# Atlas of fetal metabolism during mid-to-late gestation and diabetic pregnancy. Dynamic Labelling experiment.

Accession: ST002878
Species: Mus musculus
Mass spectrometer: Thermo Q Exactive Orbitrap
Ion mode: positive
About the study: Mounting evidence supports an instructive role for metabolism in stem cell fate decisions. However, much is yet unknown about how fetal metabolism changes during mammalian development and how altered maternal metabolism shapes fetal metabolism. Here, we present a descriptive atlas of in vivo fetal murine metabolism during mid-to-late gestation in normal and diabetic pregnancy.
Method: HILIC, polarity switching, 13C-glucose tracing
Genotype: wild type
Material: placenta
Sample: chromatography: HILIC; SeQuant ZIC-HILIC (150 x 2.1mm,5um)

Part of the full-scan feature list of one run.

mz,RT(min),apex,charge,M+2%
453.871,21.40,1.4e4,1,-
234.967,21.40,1.1e4,-,-
334.960,21.40,7.6e3,-,-
335.944,21.40,6.4e3,-,-
290.917,21.40,5.9e3,-,-
394.876,21.40,5.9e3,-,-
393.905,21.40,5.2e3,-,-
90.055,21.40,4.3e3,-,-
153.066,21.40,3.5e3,-,-
165.091,21.40,3.0e3,-,-
334.910,21.45,1.2e4,-,-
554.814,21.45,9.9e3,-,-
79.024,21.45,9.8e3,-,-
260.943,21.45,6.9e3,-,-
454.855,21.45,4.8e3,-,-
276.920,21.45,3.4e3,-,-
291.170,21.45,3.3e3,-,-
295.930,21.45,2.9e3,-,-
221.017,21.51,8.8e3,-,-
212.114,21.51,8.5e3,-,-
278.941,21.51,6.9e3,-,-
431.890,21.51,6.7e3,-,-
199.997,21.51,6.3e3,-,-
215.016,21.51,4.9e3,-,-
379.899,21.51,4.8e3,-,-
175.000,21.51,4.2e3,-,-
157.988,21.51,4.0e3,-,-
277.094,21.51,3.7e3,-,-
152.107,21.51,3.1e3,-,-
347.965,21.51,2.9e3,-,-
233.967,21.56,1.1e5,-,-
119.040,21.56,6.9e4,-,-
102.013,21.56,5.0e4,-,-
257.967,21.56,3.2e4,-,-
274.993,21.56,2.4e4,-,-
293.934,21.56,2.0e4,-,-
180.003,21.56,1.5e4,-,-
423.182,21.56,1.3e4,-,-
277.957,21.56,1.2e4,-,-
178.956,21.56,1.1e4,-,-
271.143,21.56,6.7e3,-,-
538.838,21.56,6.0e3,-,-
223.980,21.56,5.4e3,-,-
125.060,21.56,5.0e3,-,-
810.739,21.56,4.9e3,-,-
368.894,21.56,4.2e3,-,-
283.282,21.56,4.1e3,-,-
124.097,21.56,4.0e3,-,-
269.004,21.56,3.6e3,-,-
97.040,21.56,3.6e3,-,-
199.096,21.56,3.1e3,-,-
143.039,21.62,1.5e5,-,-
120.024,21.62,9.6e4,-,-
198.001,21.62,5.5e4,-,-
311.944,21.62,5.0e4,-,-
174.985,21.62,9.3e3,-,-
346.981,21.62,8.5e3,-,-
450.009,21.62,7.9e3,-,-
471.882,21.62,5.6e3,-,-
88.040,21.62,5.4e3,-,-
663.966,21.62,4.4e3,-,-
445.119,21.62,3.7e3,-,-
352.920,21.67,4.8e4,-,-
209.068,21.67,1.8e4,-,-
251.978,21.67,1.3e4,-,-
78.014,21.67,8.1e3,-,-
234.951,21.67,7.4e3,-,-
212.072,21.67,6.0e3,-,-
143.081,21.67,5.2e3,-,-
89.071,21.67,4.4e3,-,-
255.231,21.67,2.7e3,-,-
232.040,21.73,5.6e3,-,-
173.017,21.73,4.7e3,-,-
117.960,21.73,4.6e3,-,-
573.818,21.73,4.3e3,-,-
375.892,21.73,3.3e3,-,-
140.107,21.73,3.1e3,-,-
113.090,21.73,3.1e3,-,-
212.084,21.78,6.7e4,-,-
215.094,21.78,3.2e4,-,-
163.029,21.78,1.4e4,-,-
126.055,21.78,4.6e3,-,-
493.864,21.78,3.3e3,-,-
108.045,21.78,3.3e3,-,-
159.076,21.78,3.0e3,-,-
95.061,21.84,9.6e4,-,-
193.095,21.84,8.2e4,-,-
212.103,21.84,5.1e4,-,-
179.990,21.84,1.7e4,-,-
156.987,21.84,1.2e4,-,-
312.899,21.84,9.5e3,-,-
195.982,21.84,7.3e3,-,-
242.158,21.84,6.8e3,-,-
569.955,21.84,5.6e3,-,-
340.915,21.84,5.2e3,-,-
567.979,21.84,4.8e3,-,-
132.102,21.84,4.8e3,-,-
206.067,21.84,4.1e3,-,-
120.024,21.89,9.7e4,-,-
88.076,21.89,8.9e4,-,-
235.964,21.89,7.0e3,-,-
182.084,21.89,6.1e3,-,-
156.990,21.89,5.2e3,-,-
116.107,21.89,3.1e3,-,-
212.086,21.95,6.3e4,-,-
212.075,21.95,9.8e3,-,-
476.837,21.95,5.4e3,-,-
294.056,21.95,4.3e3,-,-
139.029,22.00,8.1e3,-,-
212.131,22.00,5.8e3,-,-
213.123,22.00,5.1e3,-,-
234.133,22.00,5.0e3,-,-
154.053,22.00,4.9e3,-,-
228.123,22.00,4.8e3,-,-
99.044,22.00,4.4e3,-,-
317.933,22.00,4.3e3,-,-
454.814,22.00,3.3e3,-,-
165.091,22.00,3.2e3,-,-
556.852,22.06,4.8e3,-,-
322.878,22.06,4.4e3,-,-
240.943,22.06,4.2e3,-,-
244.133,22.06,3.6e3,-,-
105.070,22.06,3.4e3,-,-
113.096,22.06,3.0e3,-,-
227.201,22.06,2.9e3,-,-
136.021,22.11,4.1e4,-,-
338.894,22.11,1.1e4,-,-
212.075,22.11,7.4e3,-,-
462.145,22.11,6.8e3,-,-
263.082,22.11,3.9e3,-,-
322.904,22.11,3.8e3,-,-
198.079,22.11,2.8e3,-,-
212.105,22.17,6.5e4,-,-
196.967,22.17,3.5e4,-,-
145.019,22.17,2.2e4,-,-
360.902,22.17,6.6e3,-,-
316.912,22.17,5.4e3,-,-
100.979,22.17,4.6e3,-,-
200.938,22.17,4.1e3,-,-
110.072,22.17,3.8e3,-,-
184.920,22.17,3.0e3,-,-
146.925,22.17,2.8e3,-,-
95.061,22.22,8.4e4,-,-
256.933,22.22,1.9e4,-,-
96.024,22.22,1.3e4,-,-
416.871,22.22,1.1e4,-,-
212.061,22.22,6.9e3,-,-
274.959,22.22,4.7e3,-,-
284.920,22.22,4.3e3,-,-
258.966,22.22,4.0e3,-,-
146.117,22.22,3.7e3,-,-
218.937,22.22,3.7e3,-,-
440.874,22.22,3.6e3,-,-
493.864,22.22,3.5e3,-,-
124.097,22.22,3.4e3,-,-
171.120,22.22,3.3e3,-,-
200.950,22.27,1.0e4,-,-
196.080,22.27,1.0e4,-,-
163.039,22.27,4.7e3,-,-
152.070,22.27,3.7e3,-,-
344.887,22.27,3.6e3,-,-
219.983,22.33,2.3e4,-,-
494.848,22.33,1.3e4,-,-
278.928,22.33,9.4e3,-,-
216.953,22.33,9.0e3,-,-
220.182,22.33,6.0e3,-,-
372.032,22.33,4.4e3,-,-
222.946,22.33,4.2e3,-,-
95.040,22.33,3.8e3,-,-
415.887,22.33,3.8e3,-,-
379.873,22.33,3.4e3,-,-
366.869,22.33,3.2e3,-,-
156.138,22.33,3.0e3,-,-
199.980,22.38,1.1e4,-,-
142.005,22.38,8.2e3,-,-
215.102,22.38,6.5e3,-,-
298.959,22.38,4.0e3,-,-
129.127,22.38,3.5e3,-,-
238.935,22.38,3.3e3,-,-
183.138,22.38,2.9e3,-,-
212.111,22.44,1.4e4,-,-
156.003,22.44,6.2e3,-,-
810.738,22.44,4.5e3,-,-
118.069,22.44,4.4e3,-,-
786.781,22.44,3.3e3,-,-
293.946,22.44,2.9e3,-,-
299.956,22.49,3.3e3,-,-
174.001,22.55,7.0e4,-,-
155.990,22.55,2.8e4,-,-
121.019,22.55,1.8e4,-,-
275.943,22.55,1.0e4,-,-
178.969,22.55,9.8e3,-,-
162.045,22.55,5.1e3,-,-
264.159,22.55,3.9e3,-,-
434.869,22.55,3.9e3,-,-
160.967,22.55,3.7e3,-,-
168.102,22.55,2.9e3,-,-
200.184,22.55,2.8e3,-,-
197.017,22.61,5.5e4,-,-
338.907,22.61,1.3e4,-,-
